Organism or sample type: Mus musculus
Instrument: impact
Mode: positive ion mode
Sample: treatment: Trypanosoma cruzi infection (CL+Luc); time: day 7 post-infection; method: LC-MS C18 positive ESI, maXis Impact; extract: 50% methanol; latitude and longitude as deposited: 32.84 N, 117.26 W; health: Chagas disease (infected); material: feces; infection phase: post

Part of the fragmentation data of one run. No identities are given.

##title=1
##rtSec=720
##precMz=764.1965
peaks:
764.198|100.0%
744.853|22.9%
745.187|21.0%
745.519|17.6%
496.334|12.8%
467.315|11.6%
409.272|10.4%
438.294|10.2%
389.255|8.7%
447.294|8.7%
737.507|8.6%
117.097|8.1%
554.378|8.0%
175.138|7.2%
679.464|6.8%
525.359|6.8%
467.818|6.8%
380.251|6.7%
505.338|6.6%
621.424|6.5%
745.858|6.2%
409.775|6.0%

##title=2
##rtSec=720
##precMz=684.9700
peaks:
684.967|100.0%
681.713|29.2%
681.965|25.4%
681.462|22.7%
682.214|11.9%
475.313|10.0%
417.269|9.6%
533.353|8.6%
670.456|7.5%
670.959|7.1%
670.710|6.7%
439.282|6.6%
526.348|6.4%
548.360|5.8%
682.459|5.6%
591.399|5.5%
679.475|5.5%
504.834|5.3%
540.361|5.3%
496.837|5.3%
504.330|5.2%
554.377|5.1%

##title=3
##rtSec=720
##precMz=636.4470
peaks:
226.956|100.0%
158.969|32.7%
496.338|25.7%
409.772|24.0%
583.396|18.9%
496.839|16.7%
633.417|16.7%
467.313|16.3%
634.429|16.3%
555.373|15.9%
468.306|15.6%
525.853|15.1%
554.381|14.7%
380.247|14.7%
460.305|13.8%
634.188|13.2%
87.052|13.0%
409.274|12.7%
633.928|11.8%
447.301|11.7%
439.284|11.3%
90.982|10.8%

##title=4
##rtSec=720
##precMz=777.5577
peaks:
460.306|100.0%
117.096|85.1%
496.334|80.6%
467.313|78.6%
409.271|70.4%
525.353|70.4%
402.264|69.1%
175.137|67.1%
679.467|66.5%
518.348|63.9%
447.298|60.5%
431.287|58.5%
438.298|57.8%
547.373|57.3%
489.328|51.7%
665.448|50.5%
496.838|50.1%
554.380|47.3%
491.320|47.1%
389.253|45.6%
549.365|44.6%
233.182|43.8%

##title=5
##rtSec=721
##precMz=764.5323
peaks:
764.531|100.0%
745.182|11.1%
467.314|10.3%
745.518|9.6%
496.333|8.8%
438.292|8.4%
525.355|8.3%
744.850|8.3%
409.271|7.8%
737.504|6.2%
505.333|6.1%
447.296|5.8%
380.250|5.4%
525.858|5.3%
389.253|5.3%
679.464|5.1%
496.834|4.8%
621.420|4.7%
583.398|4.7%
563.378|4.4%
554.376|4.2%
438.794|4.2%

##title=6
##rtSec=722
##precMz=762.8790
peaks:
409.272|100.0%
744.846|99.1%
467.312|98.1%
759.867|96.5%
496.335|94.7%
447.294|94.3%
438.292|91.6%
505.338|80.2%
563.381|75.0%
745.183|72.8%
117.097|71.8%
737.503|71.3%
525.352|68.5%
759.529|62.6%
467.813|62.5%
760.194|62.1%
554.377|61.7%
621.423|61.5%
679.462|55.1%
389.256|45.9%
745.515|45.2%
175.136|43.7%

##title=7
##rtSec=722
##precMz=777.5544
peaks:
431.282|100.0%
409.271|94.2%
489.324|93.5%
460.306|90.2%
117.096|89.0%
438.290|80.8%
496.332|80.5%
518.341|78.9%
186.128|76.9%
447.297|75.4%
467.316|75.3%
621.419|69.4%
175.138|67.9%
433.281|61.9%
402.260|61.1%
505.338|59.6%
665.446|59.5%
576.396|59.3%
723.491|58.2%
525.358|58.0%
389.254|57.9%
679.461|56.4%

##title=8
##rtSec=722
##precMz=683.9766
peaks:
680.976|100.0%
681.710|96.2%
680.718|92.5%
681.463|84.5%
681.216|64.3%
680.464|61.6%
681.967|48.9%
682.215|30.5%
446.292|29.1%
175.138|26.9%
533.350|25.4%
613.403|22.9%
526.349|22.3%
117.095|21.6%
431.285|20.8%
395.255|20.5%
679.458|20.1%
496.330|18.9%
475.312|18.8%
417.268|18.1%
569.872|16.9%
505.335|16.2%

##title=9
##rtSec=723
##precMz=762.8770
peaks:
467.311|100.0%
438.291|97.0%
496.332|96.1%
409.269|93.7%
737.501|88.4%
525.355|78.7%
117.096|77.5%
447.296|75.4%
505.337|71.9%
679.461|69.7%
389.254|67.3%
759.856|64.3%
563.375|61.9%
380.249|61.6%
467.813|61.4%
621.418|60.1%
175.137|58.9%
745.183|54.3%
409.772|51.1%
760.186|50.0%
744.844|49.8%
525.855|49.3%

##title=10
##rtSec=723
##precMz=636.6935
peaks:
226.955|100.0%
158.968|52.2%
496.327|52.1%
438.292|51.7%
409.271|38.1%
554.376|34.6%
467.308|33.8%
554.880|29.7%
583.387|29.3%
525.355|25.0%
467.813|23.1%
468.315|21.7%
447.291|20.7%
555.370|19.9%
117.097|19.3%
439.280|19.2%
410.269|18.1%
623.391|17.7%
438.796|16.5%
526.351|16.5%
621.411|16.4%
497.827|15.1%

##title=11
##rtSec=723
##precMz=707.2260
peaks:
707.227|100.0%
99.086|10.2%
438.291|9.6%
409.269|8.9%
467.312|7.1%
447.296|7.0%
157.126|6.4%
705.480|6.3%
496.329|6.1%
583.399|5.5%
525.858|5.5%
396.247|5.3%
505.331|5.2%
117.095|5.2%
87.051|5.2%
133.091|4.9%
704.467|4.9%
460.298|4.8%
496.830|4.7%
670.960|4.6%
144.083|4.4%
533.345|4.4%

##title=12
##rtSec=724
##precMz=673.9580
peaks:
673.957|100.0%
670.703|57.8%
670.952|49.3%
670.448|33.2%
671.201|23.7%
671.455|14.6%
438.293|12.2%
671.700|9.6%
659.445|9.1%
467.316|8.5%
409.270|8.3%
468.308|8.2%
659.956|7.7%
475.309|7.3%
533.341|7.3%
453.795|7.3%
554.373|7.3%
660.201|7.3%
482.316|7.2%
424.274|7.2%
659.698|7.2%
453.292|7.2%

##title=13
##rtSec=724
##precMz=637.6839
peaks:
637.683|100.0%
226.957|9.6%
158.969|4.8%
496.335|4.7%
467.308|4.5%
583.396|4.3%
438.289|4.3%
409.270|3.9%
117.096|3.9%
525.356|3.9%
468.306|3.8%
380.245|3.5%
555.362|3.4%
554.371|3.4%
525.856|3.3%
563.376|2.8%
438.793|2.6%
439.282|2.5%
634.429|2.5%
554.883|2.4%
351.228|2.4%
612.917|2.3%

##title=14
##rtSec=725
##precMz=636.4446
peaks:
226.955|100.0%
438.289|39.2%
496.333|33.0%
525.356|29.4%
467.314|28.1%
554.373|27.7%
158.967|26.2%
447.294|25.5%
439.281|23.7%
555.364|23.4%
496.836|22.1%
525.857|20.8%
409.272|20.3%
475.309|19.6%
612.413|19.1%
634.431|19.1%
584.386|17.4%
533.855|16.8%
554.882|16.8%
117.097|16.3%
389.255|16.3%
563.378|15.6%

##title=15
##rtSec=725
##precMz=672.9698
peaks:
670.702|100.0%
670.448|87.9%
670.953|75.5%
671.204|54.2%
669.940|41.4%
671.447|30.9%
669.435|21.4%
525.351|17.5%
424.273|17.4%
467.311|16.6%
409.268|16.0%
475.304|15.6%
496.330|15.5%
453.298|14.7%
511.338|14.6%
659.448|13.4%
583.392|12.6%
438.288|12.5%
659.695|12.3%
540.363|12.3%
554.373|12.1%
117.096|11.9%

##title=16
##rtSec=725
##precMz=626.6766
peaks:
626.677|100.0%
226.956|9.4%
525.352|6.9%
216.927|5.7%
467.314|5.3%
504.331|4.5%
158.968|4.3%
505.334|4.2%
496.328|4.1%
409.269|3.9%
438.793|3.8%
117.098|3.7%
438.294|3.4%
621.422|3.3%
540.346|3.2%
431.282|3.1%
395.255|3.1%
447.288|3.1%
453.297|3.1%
157.126|3.0%
583.393|2.9%
624.451|2.9%

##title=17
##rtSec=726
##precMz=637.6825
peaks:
637.683|100.0%
226.958|8.5%
496.334|5.9%
158.968|5.6%
438.294|4.4%
554.377|4.2%
467.311|4.1%
380.251|4.0%
525.350|3.8%
496.832|3.5%
409.267|3.5%
554.875|3.3%
447.295|3.1%
468.304|3.0%
186.128|2.8%
497.321|2.7%
583.390|2.6%
117.097|2.6%
555.362|2.5%
525.856|2.4%
333.191|2.4%
505.335|2.3%

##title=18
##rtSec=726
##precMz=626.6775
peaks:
626.677|100.0%
226.956|11.0%
467.313|7.9%
438.292|6.3%
158.971|4.7%
475.304|4.7%
417.271|4.5%
496.829|4.4%
505.335|4.4%
562.373|4.3%
518.357|4.1%
525.352|3.8%
504.330|3.8%
424.274|3.8%
496.330|3.5%
460.309|3.3%
395.256|3.2%
563.379|3.2%
621.415|3.0%
623.668|3.0%
216.924|2.9%
389.249|2.9%

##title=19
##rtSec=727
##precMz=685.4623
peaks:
685.465|100.0%
117.096|9.0%
496.331|7.8%
402.263|7.7%
489.324|7.0%
409.272|6.9%
562.370|6.3%
525.352|6.2%
591.385|6.2%
467.312|5.9%
461.299|5.5%
511.846|5.4%
681.962|5.3%
175.135|5.2%
621.417|5.2%
389.251|5.2%
468.306|5.1%
511.338|5.1%
431.281|5.0%
505.331|4.7%
518.346|4.7%
89.067|4.6%

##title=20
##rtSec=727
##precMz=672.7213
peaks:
670.705|100.0%
670.457|79.4%
669.431|61.3%
669.935|55.0%
670.955|52.1%
671.206|44.5%
467.312|30.6%
424.275|27.4%
482.315|26.5%
569.377|26.5%
505.333|23.1%
453.294|22.9%
554.370|22.2%
447.295|22.1%
175.139|21.7%
431.284|20.6%
525.356|20.6%
468.301|19.7%
117.096|19.6%
395.258|19.4%
511.841|18.8%
402.264|18.2%

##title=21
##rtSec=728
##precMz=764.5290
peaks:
764.529|100.0%
496.332|11.0%
467.311|10.8%
438.291|10.0%
737.501|8.4%
525.354|7.6%
409.271|7.6%
447.296|6.5%
505.335|6.3%
117.096|5.6%
679.460|5.6%
380.247|5.6%
389.252|5.2%
554.375|5.2%
467.812|5.1%
496.835|5.0%
525.853|4.8%
583.393|4.8%
621.421|4.7%
563.376|4.6%
554.875|4.4%
175.137|4.3%

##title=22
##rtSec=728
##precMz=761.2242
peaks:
438.290|100.0%
467.311|94.5%
409.270|81.0%
525.353|78.9%
737.501|76.5%
496.331|76.4%
679.461|70.0%
447.294|65.4%
380.248|63.0%
117.096|55.5%
467.814|53.1%
505.336|53.0%
554.376|52.4%
621.419|52.1%
563.378|51.2%
496.835|51.0%
389.252|50.3%
438.791|48.8%
525.855|40.6%
583.395|40.3%
175.138|38.4%
612.416|34.1%

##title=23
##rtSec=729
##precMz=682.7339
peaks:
680.719|100.0%
680.969|97.4%
680.468|86.4%
681.218|44.6%
117.096|23.4%
467.312|20.5%
175.138|20.4%
409.271|19.9%
583.393|19.4%
679.453|17.2%
496.334|16.8%
475.311|16.4%
504.331|15.5%
525.352|14.5%
583.897|14.2%
389.246|14.0%
447.287|13.5%
380.245|13.5%
663.440|13.2%
663.192|12.9%
540.356|12.7%
467.818|12.7%

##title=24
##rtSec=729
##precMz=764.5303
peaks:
764.531|100.0%
467.313|11.7%
438.292|11.0%
496.333|10.0%
409.271|8.7%
737.505|8.6%
447.296|8.1%
679.463|7.0%
525.354|7.0%
554.376|6.7%
117.096|6.4%
380.250|6.3%
621.420|6.1%
525.854|5.7%
505.336|5.6%
467.813|5.6%
389.255|5.6%
496.834|5.4%
563.380|5.0%
583.396|4.7%
438.792|4.5%
409.770|3.9%

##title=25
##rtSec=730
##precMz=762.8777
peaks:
467.311|100.0%
737.503|87.8%
525.354|85.1%
438.293|81.7%
496.333|78.9%
447.296|74.9%
409.270|73.4%
679.463|70.1%
389.254|68.7%
621.419|66.5%
505.338|63.1%
554.374|61.3%
380.250|61.0%
563.379|58.8%
117.096|58.0%
175.137|53.2%
467.814|53.1%
186.128|51.5%
583.395|51.2%
438.793|49.1%
525.855|48.2%
496.837|47.1%

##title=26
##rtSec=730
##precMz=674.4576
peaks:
674.457|100.0%
424.273|10.1%
467.315|8.3%
511.338|8.3%
475.310|8.0%
670.962|8.0%
482.319|7.6%
117.095|7.4%
554.371|7.4%
540.358|7.4%
612.420|7.1%
446.293|7.1%
651.435|7.0%
497.318|6.8%
175.139|6.6%
438.289|6.4%
453.295|6.3%
409.271|6.2%
641.434|6.1%
395.258|6.1%
598.401|5.9%
447.295|5.7%

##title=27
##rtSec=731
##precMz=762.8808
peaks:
438.292|100.0%
467.313|97.6%
496.334|92.9%
737.507|87.0%
409.271|82.4%
447.297|81.8%
679.466|81.3%
117.097|75.4%
525.356|74.6%
380.250|68.5%
554.378|65.5%
505.338|62.4%
621.423|60.2%
175.138|59.8%
389.255|59.3%
563.382|56.0%
525.856|49.7%
467.814|48.3%
583.397|46.4%
496.837|40.9%
438.794|40.5%
233.179|39.4%

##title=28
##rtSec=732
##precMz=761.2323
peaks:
496.334|100.0%
467.314|99.1%
438.293|93.6%
525.355|86.9%
409.271|81.7%
737.506|73.4%
447.297|68.0%
505.337|63.5%
389.255|62.8%
380.250|62.5%
679.465|57.4%
621.422|55.5%
554.377|54.7%
467.816|52.1%
117.097|52.1%
175.138|51.8%
496.837|46.8%
563.381|45.9%
525.858|44.2%
438.795|43.6%
583.398|42.1%
409.773|39.1%

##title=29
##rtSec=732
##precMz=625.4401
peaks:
446.294|100.0%
438.292|76.0%
562.380|62.7%
158.971|59.7%
525.346|58.9%
622.024|58.5%
226.957|58.2%
313.202|54.7%
388.250|51.7%
525.852|51.7%
554.375|51.7%
444.780|51.3%
505.345|50.9%
496.339|49.4%
482.324|48.3%
621.425|48.3%
622.439|47.5%
489.326|46.4%
117.099|45.2%
409.278|43.0%
591.403|41.8%
511.842|41.1%

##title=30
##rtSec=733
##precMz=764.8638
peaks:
764.865|100.0%
496.332|15.9%
467.312|15.1%
438.290|15.1%
409.270|14.2%
525.353|12.2%
447.295|10.8%
380.249|10.6%
737.505|10.4%
554.375|9.9%
467.814|9.2%
679.461|8.8%
389.254|8.3%
525.854|8.1%
563.379|8.0%
505.337|7.9%
621.419|7.8%
117.096|7.3%
496.833|7.0%
438.793|6.7%
409.774|6.7%
583.396|6.2%

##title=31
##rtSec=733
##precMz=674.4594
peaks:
674.458|100.0%
438.291|15.8%
496.334|12.3%
467.310|10.1%
518.341|8.8%
554.372|8.0%
583.398|7.9%
157.127|7.5%
395.254|7.5%
525.354|7.5%
497.322|7.4%
447.292|7.3%
671.452|7.2%
453.295|7.1%
439.286|7.0%
569.881|7.0%
409.272|6.8%
417.270|6.8%
117.096|6.6%
612.413|6.5%
482.320|6.3%
496.832|6.1%

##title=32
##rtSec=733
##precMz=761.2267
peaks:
438.291|100.0%
467.311|99.4%
496.334|88.7%
409.270|83.4%
447.295|74.9%
737.503|71.3%
679.462|70.2%
525.354|69.9%
554.374|60.1%
117.096|58.6%
380.248|58.0%
467.815|56.5%
175.137|55.8%
505.339|55.2%
621.420|53.9%
496.834|52.2%
583.393|50.5%
438.792|49.6%
389.255|49.4%
563.376|48.0%
186.128|42.0%
409.771|40.5%

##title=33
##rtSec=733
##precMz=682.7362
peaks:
680.720|100.0%
680.969|90.3%
680.466|78.0%
681.223|41.8%
679.457|32.4%
117.095|29.9%
467.310|25.7%
525.351|25.4%
409.268|25.1%
496.334|24.0%
662.949|22.6%
438.290|22.2%
612.415|20.2%
554.374|19.6%
563.377|19.1%
496.837|18.8%
409.771|18.5%
663.451|18.0%
663.193|17.8%
554.878|17.6%
175.137|17.4%
447.290|17.1%

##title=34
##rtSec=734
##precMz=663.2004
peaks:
663.202|100.0%
659.945|11.9%
117.096|10.4%
505.338|10.2%
659.701|9.8%
402.259|8.3%
453.297|7.7%
511.343|7.3%
504.331|7.0%
226.956|6.6%
660.190|6.2%
525.356|6.1%
598.403|5.9%
431.286|5.8%
467.310|5.8%
475.308|5.8%
460.305|5.7%
424.779|5.5%
424.281|5.4%
175.139|5.3%
115.080|5.3%
388.250|5.2%

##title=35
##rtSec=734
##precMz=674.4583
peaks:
674.456|100.0%
525.354|12.5%
467.310|10.8%
409.267|9.5%
583.394|9.4%
496.335|9.2%
117.096|8.8%
554.374|8.0%
621.418|7.0%
525.850|6.9%
584.387|6.4%
518.344|6.3%
460.303|6.2%
511.338|6.2%
554.873|6.2%
438.292|6.0%
447.296|6.0%
395.252|5.8%
453.301|5.5%
380.248|5.4%
175.136|5.4%
424.276|5.3%

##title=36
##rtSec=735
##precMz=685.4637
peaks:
685.464|100.0%
117.096|11.7%
467.311|11.5%
525.358|11.3%
496.325|11.0%
621.412|10.9%
380.246|10.2%
438.289|10.0%
679.453|10.0%
592.398|8.5%
409.266|8.0%
389.253|7.6%
447.286|7.4%
583.398|7.0%
233.178|7.0%
518.345|6.8%
563.364|6.7%
489.324|6.6%
424.279|6.5%
612.925|6.5%
157.129|6.5%
505.332|6.4%

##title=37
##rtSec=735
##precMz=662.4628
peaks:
659.693|100.0%
659.447|70.6%
117.097|54.7%
496.329|46.8%
659.947|44.8%
612.411|43.0%
447.292|41.3%
482.314|40.5%
562.378|40.5%
438.287|38.1%
648.950|37.8%
438.793|37.6%
623.402|37.6%
371.241|36.8%
175.137|35.6%
648.686|34.8%
460.300|34.3%
533.353|33.8%
405.252|33.6%
417.268|31.8%
554.876|31.3%
475.310|30.8%

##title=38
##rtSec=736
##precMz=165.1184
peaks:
107.066|100.0%
124.091|94.8%
148.092|20.4%
83.069|5.8%
66.041|4.4%
109.078|4.3%
